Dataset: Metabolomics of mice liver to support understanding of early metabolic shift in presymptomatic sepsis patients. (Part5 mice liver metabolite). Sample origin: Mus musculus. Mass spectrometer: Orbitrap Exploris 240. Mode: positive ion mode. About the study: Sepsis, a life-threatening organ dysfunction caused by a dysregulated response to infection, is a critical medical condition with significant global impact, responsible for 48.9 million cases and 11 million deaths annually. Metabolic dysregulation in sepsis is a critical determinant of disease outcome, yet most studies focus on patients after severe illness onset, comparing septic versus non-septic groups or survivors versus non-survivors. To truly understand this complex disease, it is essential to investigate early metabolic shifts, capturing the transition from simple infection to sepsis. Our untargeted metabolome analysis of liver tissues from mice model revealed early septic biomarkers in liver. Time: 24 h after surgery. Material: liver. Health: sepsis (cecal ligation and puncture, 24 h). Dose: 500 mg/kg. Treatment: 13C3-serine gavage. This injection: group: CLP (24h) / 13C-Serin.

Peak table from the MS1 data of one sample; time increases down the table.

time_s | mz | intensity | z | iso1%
390 | 565.297 | 1.7e6 | - | -
390 | 285.124 | 1.6e6 | - | -
390 | 458.309 | 1.5e6 | - | -
390 | 625.843 | 1.4e6 | 2 | 55
390 | 565.047 | 1.4e6 | 2 | 77
390 | 478.317 | 1.2e6 | 2 | 60
390 | 373.281 | 1.2e6 | - | -
390 | 492.279 | 1.1e6 | - | -
390 | 559.671 | 1.1e6 | 3 | 80
390 | 104.053 | 1.1e6 | - | -
390 | 378.734 | 1.0e6 | 2 | 41
390 | 753.061 | 9.9e5 | 3 | 106
390 | 472.325 | 8.5e5 | - | -
390 | 473.577 | 8.2e5 | - | -
390 | 492.817 | 8.0e5 | - | -
390 | 683.855 | 7.7e5 | 2 | 83
390 | 617.584 | 7.6e5 | - | -
390 | 723.371 | 6.4e5 | 2 | 109
390 | 508.612 | 6.1e5 | 3 | 88
390 | 829.211 | 6.0e5 | - | -
390 | 617.835 | 6.0e5 | - | -
390 | 773.908 | 5.4e5 | - | -
390 | 420.256 | 3.6e5 | - | -
390 | 652.312 | 3.5e5 | - | -
390 | 418.207 | 2.4e5 | - | -
390 | 869.080 | 2.1e5 | - | -
391 | 309.145 | 1.2e6 | - | -
391 | 424.753 | 1.1e6 | - | -
391 | 675.881 | 5.7e5 | 2 | 80
391 | 568.296 | 4.8e5 | - | -
391 | 439.782 | 4.3e5 | - | -
391 | 603.335 | 4.2e5 | - | -
391 | 581.815 | 4.0e5 | - | -
391 | 586.831 | 3.9e5 | - | -
391 | 726.763 | 3.8e5 | 3 | 168
391 | 829.014 | 3.4e5 | - | -
391 | 752.439 | 2.8e5 | 2 | 121
391 | 618.086 | 2.7e5 | - | -
392 | 243.170 | 1.8e6 | - | -
392 | 387.260 | 1.7e6 | - | -
392 | 529.302 | 1.7e6 | - | -
392 | 382.245 | 1.4e6 | - | -
392 | 166.086 | 1.3e6 | - | -
392 | 401.287 | 1.2e6 | - | -
392 | 72.081 | 9.2e5 | - | -
392 | 526.961 | 9.2e5 | 3 | 133
392 | 578.952 | 8.7e5 | 3 | 85
392 | 636.358 | 7.4e5 | 3 | 96
392 | 533.349 | 6.7e5 | 2 | 56
392 | 409.242 | 5.8e5 | - | -
392 | 174.149 | 5.5e5 | - | -
392 | 446.260 | 4.8e5 | - | -
392 | 626.811 | 4.5e5 | 2 | 99
392 | 843.616 | 3.8e5 | - | -
392 | 410.228 | 3.8e5 | - | -
392 | 808.455 | 3.4e5 | - | -
392 | 789.935 | 3.4e5 | - | -
392 | 577.310 | 3.3e5 | - | -
392 | 702.681 | 2.8e5 | - | -
392 | 746.426 | 2.7e5 | - | -
392 | 794.426 | 2.4e5 | - | -
392 | 798.945 | 2.4e5 | - | -
392 | 832.218 | 2.3e5 | - | -
392 | 414.248 | 2.1e5 | - | -
392 | 565.856 | 1.4e6 | 2 | 80
392 | 386.719 | 1.1e6 | 2 | 37
392 | 297.127 | 1.1e6 | - | -
392 | 366.202 | 8.4e5 | - | -
392 | 711.893 | 6.4e5 | 2 | 101
392 | 657.430 | 6.3e5 | - | -
392 | 360.213 | 6.1e5 | - | -
392 | 673.357 | 5.6e5 | 2 | 61
392 | 414.188 | 5.3e5 | - | -
392 | 334.177 | 5.2e5 | - | -
392 | 624.843 | 4.5e5 | 2 | 100
392 | 682.130 | 4.4e5 | 2 | 106
392 | 388.184 | 3.9e5 | - | -
392 | 572.864 | 3.5e5 | - | -
392 | 850.179 | 3.2e5 | 3 | 141
392 | 843.017 | 3.0e5 | - | -
392 | 484.275 | 2.5e5 | - | -
392 | 579.980 | 2.5e5 | - | -
392 | 444.318 | 2.2e5 | - | -
392 | 475.262 | 2.2e5 | - | -
392 | 867.924 | 2.2e5 | 2 | 105
392 | 501.246 | 2.2e5 | - | -
392 | 701.402 | 2.0e5 | - | -
393 | 421.212 | 1.2e6 | - | -
393 | 702.372 | 8.7e5 | 2 | 82
393 | 682.380 | 6.6e5 | 2 | 83
393 | 256.166 | 6.5e5 | - | -
393 | 665.017 | 6.1e5 | 3 | 121
393 | 257.150 | 5.9e5 | - | -
393 | 503.325 | 4.0e5 | - | -
393 | 634.315 | 3.7e5 | - | -
393 | 528.630 | 2.4e5 | - | -
393 | 634.979 | 2.2e5 | - | -
393 | 694.375 | 2.2e5 | - | -
393 | 787.913 | 2.0e5 | - | -
393 | 345.213 | 1.8e6 | - | -
393 | 233.150 | 1.7e6 | - | -
393 | 488.308 | 1.4e6 | - | -
393 | 485.327 | 1.0e6 | 2 | 56
393 | 553.014 | 1.0e6 | 3 | 88
393 | 565.798 | 9.9e5 | 2 | 88
393 | 367.195 | 7.1e5 | - | -
393 | 688.402 | 6.4e5 | 2 | 96
393 | 637.719 | 5.9e5 | 3 | 127
393 | 690.132 | 4.9e5 | - | -
393 | 463.759 | 4.7e5 | - | -
393 | 364.227 | 4.6e5 | - | -
393 | 320.161 | 4.2e5 | - | -
393 | 689.879 | 3.8e5 | 2 | 131
393 | 403.255 | 3.4e5 | - | -
393 | 919.839 | 2.8e5 | - | -
393 | 459.270 | 2.7e5 | - | -
393 | 831.097 | 2.2e5 | - | -
394 | 781.402 | 2.0e6 | 2 | 78
394 | 332.218 | 1.3e6 | - | -
394 | 598.357 | 1.3e6 | - | -
394 | 620.338 | 9.8e5 | - | -
394 | 132.102 | 6.8e5 | - | -
394 | 326.148 | 5.2e5 | - | -
394 | 201.123 | 2.5e5 | - | -
395 | 282.143 | 1.2e6 | - | -
395 | 874.830 | 1.0e6 | - | -
395 | 874.630 | 9.2e5 | - | -
395 | 516.314 | 9.1e5 | - | -
395 | 875.031 | 8.6e5 | - | -
395 | 698.039 | 8.4e5 | - | -
395 | 875.232 | 6.3e5 | - | -
395 | 509.201 | 6.2e5 | - | -
395 | 487.219 | 5.8e5 | - | -
395 | 438.725 | 5.4e5 | - | -
395 | 799.804 | 5.1e5 | - | -
395 | 364.189 | 2.2e5 | - | -
395 | 130.086 | 2.0e5 | - | -
395 | 472.325 | 1.9e6 | - | -
395 | 558.832 | 1.6e6 | 2 | 52
395 | 603.848 | 1.3e6 | 2 | 76
395 | 846.467 | 1.2e6 | 2 | 83
395 | 371.235 | 8.3e5 | - | -
395 | 612.040 | 8.0e5 | 3 | 94
395 | 688.695 | 6.9e5 | 3 | 141
395 | 729.360 | 6.2e5 | - | -
395 | 489.775 | 4.8e5 | - | -
395 | 718.377 | 4.5e5 | - | -
395 | 283.142 | 4.4e5 | - | -
395 | 399.260 | 3.9e5 | - | -
395 | 788.412 | 3.6e5 | - | -
395 | 729.527 | 3.5e5 | - | -
395 | 328.210 | 3.3e5 | - | -
395 | 199.180 | 3.1e5 | - | -
395 | 900.844 | 3.0e5 | - | -
395 | 648.333 | 2.2e5 | - | -
396 | 524.003 | 1.4e6 | 3 | 88
396 | 324.189 | 1.2e6 | - | -
396 | 574.319 | 1.2e6 | 1 | 32
396 | 358.174 | 1.1e6 | - | -
396 | 256.166 | 1.0e6 | - | -
396 | 492.269 | 9.3e5 | 2 | 46
396 | 511.793 | 8.3e5 | - | -
396 | 296.158 | 7.5e5 | - | -
396 | 910.550 | 6.4e5 | 2 | 91
396 | 171.113 | 5.8e5 | - | -
396 | 786.002 | 5.2e5 | - | -
396 | 797.200 | 5.0e5 | - | -
396 | 346.234 | 3.1e5 | - | -
396 | 490.287 | 2.9e5 | - | -
396 | 310.174 | 2.4e5 | - | -
396 | 731.696 | 2.3e5 | - | -
396 | 836.438 | 2.0e5 | - | -
397 | 368.161 | 1.5e6 | - | -
397 | 413.755 | 1.1e6 | - | -
397 | 497.794 | 9.2e5 | 2 | 59
397 | 288.192 | 6.1e5 | - | -
397 | 858.702 | 6.0e5 | - | -
397 | 503.261 | 5.9e5 | - | -
397 | 382.245 | 5.1e5 | - | -
397 | 858.454 | 4.6e5 | - | -
397 | 618.329 | 3.3e5 | - | -
397 | 716.893 | 2.8e5 | - | -
397 | 574.348 | 2.3e5 | - | -
397 | 163.977 | 2.2e5 | - | -
397 | 449.040 | 2.0e6 | - | -
397 | 449.441 | 1.5e6 | - | -
397 | 255.132 | 1.3e6 | - | -
397 | 449.642 | 1.0e6 | - | -
397 | 623.842 | 1.0e6 | 2 | 57
397 | 518.801 | 1.0e6 | 2 | 67
397 | 624.093 | 9.2e5 | - | -
397 | 580.070 | 8.2e5 | - | -
397 | 772.757 | 7.4e5 | 3 | 104
397 | 566.795 | 7.4e5 | - | -
397 | 579.818 | 7.2e5 | 2 | 84
397 | 566.544 | 7.1e5 | 2 | 80
397 | 623.592 | 6.2e5 | - | -
397 | 761.779 | 6.2e5 | - | -
397 | 433.266 | 4.2e5 | - | -
397 | 755.387 | 4.1e5 | - | -
397 | 517.314 | 3.6e5 | - | -
397 | 213.160 | 3.5e5 | - | -
397 | 762.113 | 3.4e5 | - | -
398 | 831.413 | 7.4e5 | - | -
398 | 612.647 | 3.7e5 | - | -
398 | 831.117 | 2.5e5 | - | -
398 | 613.318 | 2.4e5 | - | -
399 | 867.033 | 1.7e6 | 2 | 86
399 | 336.138 | 1.5e6 | - | -
399 | 399.128 | 1.4e6 | - | -
399 | 423.224 | 1.1e6 | - | -
399 | 607.847 | 1.0e6 | - | -
399 | 675.387 | 9.0e5 | - | -
399 | 359.229 | 6.7e5 | - | -
399 | 426.769 | 6.1e5 | - | -
399 | 658.004 | 5.4e5 | 3 | 73
399 | 327.137 | 5.1e5 | - | -
399 | 350.206 | 4.7e5 | - | -
399 | 650.020 | 3.4e5 | 3 | 125
399 | 652.039 | 2.9e5 | - | -
399 | 662.348 | 2.6e5 | - | -
399 | 559.802 | 1.9e6 | 2 | 57
399 | 604.985 | 1.8e6 | 3 | 116
399 | 596.328 | 1.6e6 | 2 | 51
399 | 203.139 | 1.5e6 | - | -
399 | 338.205 | 1.4e6 | - | -
399 | 780.154 | 1.2e6 | - | -
399 | 318.202 | 1.2e6 | - | -
399 | 431.592 | 1.2e6 | 3 | 77
399 | 779.903 | 1.1e6 | 2 | 79
399 | 598.991 | 1.1e6 | - | -
399 | 294.145 | 9.3e5 | - | -
399 | 281.099 | 7.4e5 | - | -
399 | 709.076 | 6.9e5 | - | -
399 | 676.360 | 6.8e5 | 3 | 106
399 | 516.339 | 5.0e5 | - | -
399 | 817.957 | 3.8e5 | - | -
399 | 646.346 | 2.9e5 | - | -
399 | 710.049 | 2.9e5 | 3 | 97
400 | 477.618 | 1.8e6 | 3 | 73
400 | 240.096 | 1.7e6 | - | -
400 | 474.245 | 1.7e6 | 2 | 50
400 | 392.218 | 1.5e6 | - | -
400 | 825.954 | 8.8e5 | - | -
400 | 293.153 | 7.5e5 | - | -
400 | 346.197 | 6.0e5 | - | -
400 | 455.245 | 5.5e5 | - | -
400 | 899.466 | 4.2e5 | 2 | 130
400 | 656.339 | 3.6e5 | - | -
400 | 786.413 | 3.5e5 | - | -
400 | 599.656 | 3.0e5 | - | -
400 | 771.905 | 3.0e5 | - | -
400 | 670.356 | 2.3e5 | - | -
401 | 564.552 | 1.3e6 | 2 | 76
401 | 741.383 | 1.1e6 | 3 | 85
401 | 639.401 | 1.0e6 | 2 | 76
401 | 887.505 | 8.2e5 | - | -
401 | 500.234 | 7.5e5 | - | -
401 | 601.356 | 6.1e5 | 2 | 73
401 | 480.281 | 5.5e5 | - | -
401 | 396.213 | 5.3e5 | - | -
401 | 503.301 | 4.1e5 | - | -
401 | 784.408 | 3.8e5 | - | -
401 | 877.461 | 2.0e5 | - | -
401 | 221.111 | 1.8e6 | - | -
401 | 202.086 | 1.7e6 | - | -
401 | 621.321 | 1.6e6 | - | -
401 | 845.427 | 1.4e6 | 3 | 144
401 | 375.130 | 1.3e6 | - | -
401 | 564.803 | 1.3e6 | - | -
401 | 776.410 | 1.3e6 | 3 | 136
401 | 495.772 | 1.2e6 | - | -
401 | 582.559 | 1.1e6 | 2 | 113
401 | 239.137 | 1.1e6 | - | -
401 | 807.423 | 1.0e6 | 2 | 82
401 | 701.878 | 8.7e5 | 2 | 73
401 | 634.573 | 7.8e5 | - | -
401 | 609.311 | 7.5e5 | - | -
401 | 752.401 | 6.9e5 | 3 | 133
401 | 761.419 | 6.3e5 | - | -
401 | 777.411 | 6.1e5 | - | -
401 | 468.254 | 5.6e5 | 3 | 80
401 | 456.282 | 4.9e5 | - | -
401 | 366.202 | 4.8e5 | - | -
401 | 185.128 | 3.8e5 | - | -
401 | 609.562 | 3.7e5 | - | -
402 | 643.355 | 1.8e6 | 2 | 69
402 | 224.084 | 1.5e6 | - | -
402 | 381.213 | 1.5e6 | 2 | 36
402 | 382.177 | 1.1e6 | - | -
402 | 674.051 | 8.5e5 | 3 | 105
402 | 201.123 | 7.9e5 | - | -
402 | 703.430 | 6.8e5 | - | -
402 | 583.311 | 6.3e5 | - | -
402 | 391.201 | 6.3e5 | - | -
402 | 838.875 | 5.5e5 | - | -
402 | 651.350 | 4.8e5 | - | -
402 | 678.836 | 4.6e5 | - | -
402 | 838.673 | 4.5e5 | - | -
402 | 693.372 | 3.7e5 | - | -
402 | 429.271 | 2.9e5 | - | -
403 | 520.332 | 1.6e6 | - | -
403 | 559.344 | 1.3e6 | 2 | 52
403 | 481.295 | 1.3e6 | 2 | 63
403 | 605.335 | 1.1e6 | 2 | 76
403 | 594.877 | 8.9e5 | - | -
403 | 297.142 | 8.6e5 | - | -
403 | 536.798 | 8.3e5 | 2 | 65
403 | 493.955 | 6.3e5 | 3 | 53
403 | 622.346 | 5.2e5 | 2 | 86
403 | 412.209 | 4.7e5 | - | -
403 | 490.795 | 4.7e5 | - | -
403 | 843.466 | 3.8e5 | - | -
403 | 602.665 | 2.7e5 | - | -
403 | 375.203 | 2.6e5 | - | -
403 | 167.107 | 2.5e5 | - | -
403 | 670.916 | 1.2e6 | 2 | 73
403 | 237.123 | 8.6e5 | - | -
403 | 269.147 | 7.7e5 | - | -
403 | 723.804 | 6.5e5 | - | -
403 | 408.250 | 5.4e5 | - | -
403 | 394.197 | 5.1e5 | - | -
403 | 275.113 | 4.7e5 | - | -
403 | 904.503 | 3.6e5 | - | -
403 | 702.716 | 3.3e5 | - | -
403 | 524.830 | 3.2e5 | - | -
403 | 399.260 | 3.0e5 | - | -
403 | 696.873 | 2.7e5 | 2 | 120
403 | 425.183 | 2.4e5 | - | -
404 | 728.871 | 1.9e6 | 2 | 57
404 | 703.358 | 1.8e6 | 2 | 117
404 | 729.123 | 1.6e6 | - | -
404 | 407.265 | 1.6e6 | - | -
404 | 937.477 | 1.3e6 | 3 | 160
404 | 373.245 | 9.8e5 | - | -
404 | 728.622 | 9.1e5 | - | -
404 | 971.159 | 7.6e5 | 3 | 191
404 | 481.314 | 7.2e5 | - | -
404 | 694.024 | 6.0e5 | 3 | 107
404 | 584.287 | 5.9e5 | - | -
404 | 633.370 | 5.4e5 | - | -
404 | 730.741 | 5.2e5 | - | -
404 | 610.324 | 4.2e5 | - | -
404 | 422.582 | 3.6e5 | - | -
404 | 545.292 | 3.6e5 | - | -
404 | 649.362 | 2.8e5 | - | -
405 | 755.896 | 1.9e6 | 2 | 76
405 | 261.145 | 1.8e6 | - | -
405 | 243.170 | 1.4e6 | - | -
405 | 309.181 | 1.3e6 | - | -
405 | 132.102 | 1.2e6 | - | -
405 | 566.810 | 9.7e5 | 2 | 52
405 | 662.884 | 9.0e5 | 2 | 66
405 | 593.667 | 8.9e5 | 3 | 96
405 | 480.587 | 7.5e5 | 3 | 94
405 | 587.976 | 7.3e5 | 3 | 66
405 | 336.192 | 6.6e5 | - | -
405 | 436.253 | 5.1e5 | - | -
405 | 504.266 | 4.9e5 | - | -
405 | 380.218 | 3.6e5 | - | -
405 | 710.439 | 1.3e6 | 2 | 90
405 | 180.102 | 1.3e6 | - | -
405 | 764.918 | 1.2e6 | 2 | 65
405 | 786.457 | 1.2e6 | - | -
405 | 881.461 | 1.2e6 | 2 | 91
405 | 588.995 | 1.1e6 | 3 | 100
405 | 491.256 | 9.0e5 | - | -
405 | 764.672 | 8.1e5 | 2 | 108
405 | 764.434 | 7.8e5 | - | -
405 | 473.961 | 6.8e5 | - | -
405 | 604.352 | 6.5e5 | 2 | 69
405 | 881.520 | 5.1e5 | - | -
405 | 577.333 | 5.1e5 | - | -
405 | 813.446 | 4.8e5 | - | -
405 | 849.476 | 4.0e5 | - | -
405 | 626.357 | 3.5e5 | - | -
405 | 206.154 | 3.4e5 | - | -
405 | 813.589 | 3.1e5 | - | -
406 | 86.096 | 1.5e6 | - | -
406 | 309.145 | 1.1e6 | - | -
406 | 291.134 | 1.0e6 | - | -
406 | 660.635 | 9.5e5 | 2 | 112
406 | 634.682 | 9.1e5 | 3 | 83
406 | 800.094 | 6.9e5 | 3 | 78
406 | 519.720 | 6.3e5 | - | -
406 | 734.879 | 6.2e5 | - | -
406 | 626.388 | 5.8e5 | - | -
406 | 435.272 | 5.7e5 | - | -
406 | 193.143 | 5.0e5 | - | -
406 | 815.426 | 4.9e5 | - | -
406 | 190.086 | 4.9e5 | - | -
406 | 825.001 | 4.9e5 | - | -
406 | 554.307 | 4.8e5 | - | -
406 | 880.844 | 4.5e5 | - | -
406 | 502.779 | 4.1e5 | - | -
406 | 529.307 | 4.0e5 | - | -
406 | 803.586 | 3.2e5 | - | -
406 | 797.772 | 3.1e5 | - | -
406 | 736.390 | 3.0e5 | - | -
406 | 233.102 | 2.7e5 | - | -
